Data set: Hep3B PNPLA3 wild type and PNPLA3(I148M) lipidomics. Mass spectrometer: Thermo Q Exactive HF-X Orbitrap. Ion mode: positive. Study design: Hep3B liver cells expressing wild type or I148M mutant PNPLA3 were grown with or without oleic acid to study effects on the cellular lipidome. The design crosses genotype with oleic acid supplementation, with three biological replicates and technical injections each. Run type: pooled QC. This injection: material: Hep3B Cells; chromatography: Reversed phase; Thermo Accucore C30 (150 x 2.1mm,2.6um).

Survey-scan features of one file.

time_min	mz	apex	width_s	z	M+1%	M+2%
2.71	681.343	6.0e5	21	-	-	-
2.72	567.355	5.8e5	9	1	29	-
2.74	544.337	1.8e6	9	1	29	8
2.74	529.436	7.8e5	12	-	-	-
2.75	336.310	1.1e6	12	1	20	-
2.75	319.284	6.0e5	12	-	-	-
2.77	672.525	1.1e6	75	-	-	-
2.77	486.346	9.6e5	6	-	-	-
2.77	509.334	7.4e5	6	1	22	-
2.79	360.362	1.3e6	13	1	24	-
2.80	297.240	5.6e5	26	-	-	-
2.85	330.300	5.8e5	10	1	16	-
2.87	420.332	8.0e5	15	1	21	-
2.91	654.332	1.7e6	10	1	36	9
2.91	637.305	1.6e6	9	1	43	9
2.91	650.438	5.9e5	11	1	34	-
2.96	376.263	9.3e5	11	1	32	-
2.98	352.321	6.1e5	18	1	27	-
3.02	480.345	1.9e6	14	1	26	-
3.15	482.361	1.8e6	12	1	27	5
3.17	344.316	5.7e5	14	1	19	-
3.18	510.355	6.0e6	11	1	30	5
3.18	408.293	3.2e6	11	1	28	4
3.18	470.215	9.4e5	11	1	26	55
3.25	470.348	5.6e5	8	1	26	-
3.29	358.368	1.1e6	13	1	24	-
3.34	536.371	7.3e5	12	1	29	7
3.34	508.376	6.0e5	12	1	29	-
3.45	554.176	1.7e6	8	1	52	35
3.45	371.101	1.1e6	8	1	27	17
3.50	284.295	9.3e5	12	1	22	-
3.60	369.384	1.2e6	10	1	25	-
3.67	716.552	1.1e6	23	-	-	-
3.67	430.389	8.8e5	7	1	27	-
3.74	672.525	1.5e6	24	1	39	9
3.80	628.499	2.0e6	21	1	36	8
3.82	428.373	9.4e5	9	1	34	-
3.83	374.363	6.1e5	9	1	25	-
3.86	584.473	2.9e6	19	1	36	9
3.86	650.439	2.5e6	27	1	40	-
3.88	376.318	1.4e6	15	-	-	-
3.92	540.447	3.4e6	17	1	33	6
3.95	524.334	7.0e5	15	-	-	-
3.97	676.454	1.8e6	22	1	40	-
3.98	506.360	5.6e5	11	1	31	-
4.00	496.421	3.4e6	15	1	29	-
4.00	562.327	8.4e5	9	1	43	-
4.00	527.899	7.9e5	10	-	-	-
4.00	520.878	7.7e5	13	-	-	-
4.00	352.246	6.4e5	22	-	-	-
4.01	354.336	1.1e6	14	1	19	-
4.01	336.326	6.0e5	14	1	33	-
4.03	743.560	1.2e6	8	1	50	13
4.04	379.282	3.7e6	13	1	23	3
4.04	357.300	7.1e5	7	-	-	-
4.04	738.606	6.9e5	6	1	44	-
4.04	761.573	6.3e5	8	1	42	-
4.06	550.387	5.4e6	13	1	33	6
4.06	452.394	2.3e6	17	1	29	-
4.06	504.306	1.3e6	7	1	27	-
4.06	341.305	1.0e6	7	1	23	-
4.06	339.289	6.9e5	8	1	24	-
4.12	391.341	8.2e5	14	1	23	-
4.14	408.368	1.8e6	14	1	23	-
4.17	508.340	9.2e5	8	1	32	-
4.22	364.342	7.8e5	13	1	24	-
4.41	533.280	5.7e5	14	1	44	10
4.51	430.364	2.6e6	14	1	24	4
4.51	408.308	1.1e6	14	1	27	-
4.52	228.196	1.4e6	14	1	18	-
4.52	226.180	1.1e6	14	1	13	-
4.52	431.384	1.1e6	14	1	26	-
4.54	538.387	8.7e5	16	-	-	-
4.72	508.376	9.5e5	17	1	31	-
4.80	466.329	5.9e5	8	1	24	-
4.91	628.195	2.2e6	7	1	56	41
4.92	510.392	1.1e6	16	1	29	-
4.94	538.387	1.9e6	13	1	32	6
4.98	430.364	1.5e6	13	1	23	4
4.98	228.196	1.3e6	13	1	14	-
4.98	244.191	7.7e5	13	1	15	-
5.00	431.384	6.5e5	14	1	28	-
5.00	408.308	5.6e5	14	1	33	-
5.14	746.670	1.8e6	16	1	50	-
5.26	429.210	1.2e6	13	1	24	-
5.32	284.295	1.6e6	11	1	18	-
5.37	424.255	5.8e5	12	1	22	-
5.47	723.601	3.9e6	32	1	47	13
5.47	739.573	1.1e6	11	1	47	18
5.47	746.661	9.4e5	9	-	-	-
5.47	352.246	5.5e5	25	1	22	-
5.53	746.673	1.8e6	6	1	61	16
5.55	745.656	4.7e6	5	-	-	-
5.56	725.687	7.4e5	5	1	51	-
5.66	464.337	2.7e6	16	-	-	-
5.66	437.345	2.3e6	16	-	-	-
5.67	464.373	9.6e5	16	-	-	-
5.69	450.357	1.8e6	17	1	35	-
5.72	436.325	1.5e6	17	1	17	37
5.74	760.581	1.6e6	4	1	48	-
5.74	786.600	7.0e5	5	-	-	-
5.77	819.516	4.8e6	12	1	53	24
5.77	209.081	3.0e6	11	1	16	-
5.77	279.159	3.0e6	11	1	16	-
5.77	520.436	1.3e6	15	1	38	-
5.77	408.310	7.7e5	11	-	-	-
5.77	465.340	7.7e5	16	-	-	-
5.77	490.389	7.0e5	16	-	-	-
5.79	435.321	5.1e6	18	-	-	-
5.93	393.297	2.3e6	8	1	24	3
5.93	371.315	7.4e5	12	1	27	-
5.99	578.418	8.2e5	16	1	40	8
6.07	552.402	1.9e6	15	1	30	5
6.19	665.597	2.2e6	23	1	48	11
6.20	745.656	7.7e6	21	1	40	-
6.20	723.601	7.3e6	17	1	50	13
6.20	683.608	1.9e6	21	1	49	-
6.20	718.646	1.3e6	38	1	52	17
6.20	747.678	1.2e6	27	1	30	-
6.20	739.574	1.0e6	19	1	53	20
6.20	760.692	6.5e5	19	1	51	15
6.20	759.672	6.0e5	21	-	-	-
6.22	790.589	7.4e5	50	-	-	-
6.23	699.603	1.5e6	19	1	53	-
6.23	926.688	7.1e5	7	2	106	-
6.25	614.484	2.3e6	297	-	-	-
6.25	725.687	1.9e6	18	1	43	-
6.26	367.336	9.3e5	9	1	35	-
6.26	659.513	7.6e5	96	-	-	-
6.36	401.341	7.8e5	8	1	31	-
6.40	702.214	3.2e6	5	1	66	53
6.40	729.224	9.4e5	5	1	66	48
6.40	705.212	6.9e5	5	1	43	-
6.45	703.540	6.0e5	263	1	25	-
6.48	527.435	7.9e5	257	-	-	-
6.50	724.604	3.8e6	78	-	-	-
6.50	740.579	5.7e5	38	-	-	-
6.51	290.284	6.0e5	7	-	-	-
6.53	984.729	5.6e5	7	2	99	-
6.55	662.498	5.9e5	7	3	137	-
6.56	658.510	1.9e6	442	-	-	-
6.56	725.608	9.5e5	78	1	22	-
6.58	723.601	7.5e6	78	-	-	-
6.58	703.628	5.2e6	75	1	30	7
6.58	570.457	2.6e6	294	1	36	-
6.58	482.405	1.8e6	386	1	28	-
6.58	702.536	1.4e6	263	-	-	-
6.58	739.573	1.1e6	40	-	-	-
6.58	759.672	8.2e5	42	-	-	-
6.59	745.656	7.7e6	42	1	41	-
6.59	526.431	2.4e6	304	-	-	-
6.59	725.687	1.6e6	35	1	50	12
6.61	312.326	1.1e6	7	1	17	-
6.64	615.487	8.1e5	294	-	-	-
6.71	681.845	6.4e5	8	3	109	-
6.75	494.360	1.5e6	8	1	28	-
6.83	701.192	6.3e5	7	3	130	-
6.87	368.425	6.2e5	6	1	31	-
6.90	482.324	9.2e5	36	-	-	-
6.92	538.423	9.8e5	14	1	32	-
6.99	463.353	1.2e6	26	1	33	-
7.07	441.297	5.1e6	33	1	29	5
7.07	665.598	2.5e6	58	1	45	13
7.07	683.608	2.2e6	56	1	51	-
7.07	699.603	1.7e6	77	1	50	-
7.07	464.373	1.5e6	26	1	34	-
7.07	457.271	1.4e6	28	1	33	-
7.07	729.650	1.4e6	33	1	51	15
7.07	859.606	9.4e5	18	1	57	-
7.07	760.692	7.4e5	51	1	54	20
7.08	419.315	4.8e6	26	1	31	5
7.08	747.678	1.3e6	52	-	-	-
7.11	718.646	1.6e6	74	-	-	-
7.13	352.246	6.0e5	10	1	23	-
7.16	719.649	8.3e5	55	1	24	-
7.26	360.323	9.1e5	10	1	24	-
7.28	338.341	2.6e6	10	1	27	3
7.28	470.420	1.2e6	11	1	31	-
7.28	492.402	1.0e6	11	1	36	7
7.37	217.105	7.6e5	100	-	-	-
7.38	297.279	1.2e6	7	1	20	-
7.41	344.295	1.2e6	7	1	31	-
7.43	803.243	8.3e5	5	1	80	63
7.44	776.232	1.8e6	6	1	76	56
7.46	729.650	9.0e5	47	1	53	-
7.49	867.517	2.6e6	7	1	54	18
7.49	889.499	1.6e6	6	1	54	14
7.49	747.678	1.3e6	17	1	27	-
7.50	760.692	7.0e5	16	1	59	15
7.56	745.656	6.8e6	33	1	41	-
7.58	606.449	1.6e6	13	1	38	8
7.59	810.528	1.7e6	12	1	50	13
7.59	564.402	7.9e5	7	1	34	-
7.59	674.531	7.9e5	10	1	23	-
7.61	311.258	7.4e5	14	1	22	-
7.64	673.528	2.1e6	12	-	-	-
7.69	650.475	1.3e6	17	1	37	8
7.69	814.559	7.9e5	15	-	-	-
7.75	538.387	8.3e5	7	1	30	-
7.75	860.543	8.1e5	5	1	45	-
7.75	580.434	6.3e5	14	-	-	-
7.87	886.559	1.0e6	6	1	56	15
7.92	836.544	1.5e6	7	1	56	-
7.92	337.273	7.1e5	8	1	20	-
8.05	366.373	5.5e5	7	1	24	-
8.13	661.528	1.2e6	12	1	38	10
8.25	822.564	8.4e5	15	1	51	-
8.25	824.542	5.6e5	6	1	53	-
8.30	798.564	2.2e6	21	1	50	-
8.30	886.559	1.4e6	6	1	58	20
8.31	677.495	6.4e5	45	-	-	-
8.33	824.580	8.7e5	36	1	52	-
8.36	852.554	9.9e5	13	1	60	22
8.38	676.491	1.6e6	44	-	-	-
8.38	812.543	8.1e5	9	-	-	-
8.39	719.570	9.3e5	17	1	44	-
8.41	664.491	6.7e5	16	1	39	-
8.42	776.578	1.3e6	16	1	46	12
8.42	800.577	6.0e5	24	-	-	-
8.44	774.564	5.7e5	18	-	-	-
8.50	687.543	9.4e5	22	1	37	-
8.51	774.504	6.9e5	10	1	41	-
8.51	522.392	5.7e5	10	1	30	-
8.54	850.251	1.7e6	5	1	76	65
8.56	747.673	5.7e5	6	-	-	-
8.60	430.379	1.6e6	8	1	30	8
8.60	448.391	8.8e5	8	1	30	-
8.62	717.554	2.5e6	9	1	41	-
8.62	429.372	1.8e6	7	-	-	-
8.62	469.365	1.2e6	7	1	44	8
8.63	710.475	1.6e6	7	1	49	10
8.66	431.352	8.5e5	7	1	28	-
8.68	679.575	1.4e6	23	1	49	-
8.70	271.151	7.8e5	164	-	-	-
8.73	828.553	1.7e6	13	1	53	-
8.76	812.543	5.1e6	7	1	48	13
8.76	313.273	2.3e6	7	1	22	-
8.76	795.516	1.4e6	6	1	48	13
8.76	817.498	7.6e5	8	1	55	20
8.76	659.600	7.5e5	25	-	-	-
8.76	638.628	6.5e5	23	1	24	-
8.79	566.454	2.1e6	19	1	38	63
8.79	498.451	9.8e5	8	1	40	-
8.79	799.568	9.2e5	15	-	-	-
8.79	520.433	8.7e5	8	1	35	-
8.79	1022.662	8.4e5	7	1	57	25
8.79	352.245	6.6e5	16	-	-	-
8.80	290.269	6.7e5	134	-	-	-
8.80	595.471	6.4e5	7	1	36	-
8.82	874.543	1.6e6	6	1	50	22
8.82	597.488	1.2e6	6	1	43	-
8.83	657.592	5.6e6	25	1	48	-
8.83	639.582	1.5e6	24	1	52	-
8.83	246.243	6.0e5	499	-	-	-
8.87	800.519	2.2e6	16	-	-	-
8.87	637.624	1.3e6	25	-	-	-
8.87	674.619	8.1e5	24	-	-	-
8.88	855.572	9.2e5	13	-	-	-
8.88	285.242	5.7e5	15	1	21	-
8.89	738.530	7.9e5	8	1	39	-
8.91	712.527	9.2e5	11	1	47	-
8.92	843.514	6.0e6	10	1	50	16
8.92	702.506	4.1e6	17	1	48	-
8.92	854.569	1.9e6	13	-	-	-
8.92	722.532	1.5e6	11	-	-	-
8.92	865.496	9.8e5	12	1	51	-
8.92	860.609	6.6e5	5	1	41	-
8.92	649.519	6.4e5	10	1	44	-
8.94	900.559	2.9e6	7	1	57	16
8.94	803.521	2.2e6	8	-	-	-
8.94	750.564	2.1e6	9	1	43	-
8.94	859.482	9.1e5	13	1	50	18
8.94	1659.084	7.3e5	6	1	105	58
8.96	623.502	2.2e6	6	1	42	12
8.96	883.533	9.5e5	6	1	56	-
8.97	697.525	6.2e6	8	1	40	8
8.97	878.569	1.9e6	9	1	51	20
8.97	713.497	7.0e5	7	1	43	-
9.00	782.496	2.2e6	9	1	52	15
9.08	639.582	1.0e6	29	1	54	-
9.08	769.499	8.2e5	16	1	45	-
9.08	674.620	6.8e5	25	-	-	-
9.08	747.677	5.9e5	36	-	-	-
9.09	657.592	4.6e6	27	1	47	-
9.09	764.543	4.0e6	17	-	-	-
9.09	747.517	1.5e6	17	1	44	-
9.11	311.258	2.9e6	19	1	21	-
9.12	776.577	1.0e6	16	1	46	-
9.12	808.512	1.0e6	9	1	54	-
9.14	772.548	8.5e5	17	1	52	-
9.15	801.523	1.2e6	10	-	-	-
9.15	679.576	9.8e5	19	-	-	-
9.15	683.704	6.5e5	13	-	-	-
9.17	690.506	1.5e6	41	1	47	-
9.17	673.368	6.5e5	13	-	-	-
9.18	683.608	2.1e6	85	-	-	-
9.18	637.624	1.0e6	19	1	47	-
9.18	706.479	9.4e5	8	1	46	-
9.18	1153.720	9.2e5	6	1	74	23
9.20	765.547	1.8e6	17	-	-	-
9.20	716.463	1.2e6	12	1	46	-
9.20	707.023	6.4e5	13	-	-	-
9.20	696.158	6.4e5	11	-	-	-
9.22	864.574	9.9e5	9	1	46	-
9.23	814.558	2.6e6	9	1	47	-
9.23	739.514	1.0e6	8	1	66	-
9.24	684.611	1.5e6	64	-	-	-
9.24	750.565	1.4e6	17	1	48	-
9.24	361.273	1.1e6	9	1	31	-
9.24	797.531	9.3e5	9	-	-	-
9.24	595.472	7.4e5	7	1	41	-
9.24	785.512	5.6e5	9	-	-	-
9.26	758.472	6.8e5	6	1	47	-
9.29	824.581	1.1e6	20	1	54	-
9.31	854.569	6.7e6	12	1	57	20
9.31	800.578	7.9e5	17	1	47	-
9.31	682.561	6.8e5	6	-	-	-
9.33	823.547	7.3e5	6	-	-	-
9.33	1010.662	6.9e5	8	1	60	-
9.35	840.574	2.9e6	8	1	47	15
9.37	387.289	1.1e6	11	1	32	-
9.38	634.479	1.0e6	15	1	40	-
9.41	623.503	6.1e6	6	1	44	11
9.41	826.535	3.6e6	18	1	52	-
9.41	883.532	2.3e6	6	1	57	-
9.41	716.520	2.2e6	50	1	45	-
9.41	773.531	1.8e6	10	1	44	-
9.41	748.553	1.6e6	35	-	-	-
9.41	743.480	9.1e5	17	-	-	-
9.41	708.533	8.6e5	17	-	-	-
9.41	850.596	6.1e5	12	-	-	-
9.42	900.559	7.6e6	6	1	49	16
9.42	337.273	2.9e6	11	1	22	8
9.42	905.515	1.2e6	6	1	51	-
9.42	795.512	7.4e5	12	1	51	-
9.44	790.557	5.1e6	9	1	52	-
9.44	784.487	1.3e6	10	1	55	-
9.44	621.487	1.1e6	9	1	60	-
9.44	812.522	1.0e6	7	1	57	61
9.44	724.491	1.0e6	7	-	-	-
9.44	1466.021	6.2e5	8	1	86	53
9.46	742.477	1.9e6	20	-	-	-
9.46	880.585	1.8e6	12	1	60	20
9.46	874.557	1.2e6	11	1	66	-
9.46	816.574	7.6e5	10	1	50	-
9.46	1408.037	6.4e5	13	1	86	-
9.47	727.572	1.2e6	13	1	47	-
9.47	698.556	8.5e5	7	1	49	-
9.47	363.289	6.7e5	10	-	-	-
9.48	776.519	5.0e6	13	1	49	-
9.48	662.475	3.2e6	7	1	37	8
9.48	699.088	1.2e6	12	-	-	-
9.48	710.020	1.2e6	12	-	-	-
9.50	749.558	9.7e5	25	-	-	-
9.50	214.462	7.1e5	28	-	-	-
9.51	931.529	6.5e5	7	1	55	-
9.53	926.574	4.7e6	9	1	51	19
9.53	649.518	2.7e6	9	1	54	14
9.53	909.547	1.3e6	9	1	58	-
9.55	682.480	6.9e5	7	1	41	-
9.57	750.506	3.4e6	8	1	54	-
9.59	677.559	3.3e6	11	1	42	-
9.59	608.464	1.8e6	13	1	34	-
9.59	700.527	8.1e5	15	-	-	-
9.59	624.505	6.5e5	10	-	-	-
9.59	752.578	6.3e5	17	-	-	-
9.60	566.418	2.0e6	8	1	38	-
9.60	830.498	1.3e6	9	1	71	21
9.60	227.070	9.7e5	252	-	-	-
9.66	688.491	7.8e6	8	1	45	11
9.66	730.597	2.2e6	9	1	44	-
9.66	820.508	8.4e5	13	-	-	-
9.66	547.471	6.9e5	8	-	-	-
9.68	768.493	1.9e6	21	1	50	22
9.68	774.571	1.6e6	25	1	50	-
9.68	818.507	9.5e5	13	-	-	-
9.70	924.268	1.2e6	6	1	79	78
9.70	857.513	9.4e5	8	1	38	-
9.70	726.543	8.9e5	12	1	42	-
9.70	214.465	6.3e5	10	-	-	-
9.71	856.511	7.9e5	7	-	-	-
9.71	730.636	6.5e5	13	-	-	-
9.73	728.522	6.8e6	72	1	47	-
9.73	803.539	4.2e6	16	-	-	-
9.73	888.495	5.5e5	19	-	-	-
9.74	742.537	2.2e6	40	-	-	-
9.74	789.525	2.1e6	10	-	-	-
9.74	708.554	7.1e5	10	1	49	-
9.74	897.481	6.8e5	4	-	-	-
9.75	881.514	3.5e6	6	1	55	13
9.75	1510.081	6.8e5	14	1	81	-
9.75	1460.067	6.7e5	21	-	-	-
9.77	1227.756	4.4e6	7	1	60	28
9.77	1244.782	1.9e6	7	1	69	29
9.77	730.461	1.8e6	25	-	-	-
9.77	1040.673	1.6e6	7	1	48	-
9.77	730.477	1.4e6	24	-	-	-
9.77	721.586	1.2e6	12	-	-	-
9.77	780.469	8.6e5	20	-	-	-
9.77	761.532	7.0e5	9	-	-	-
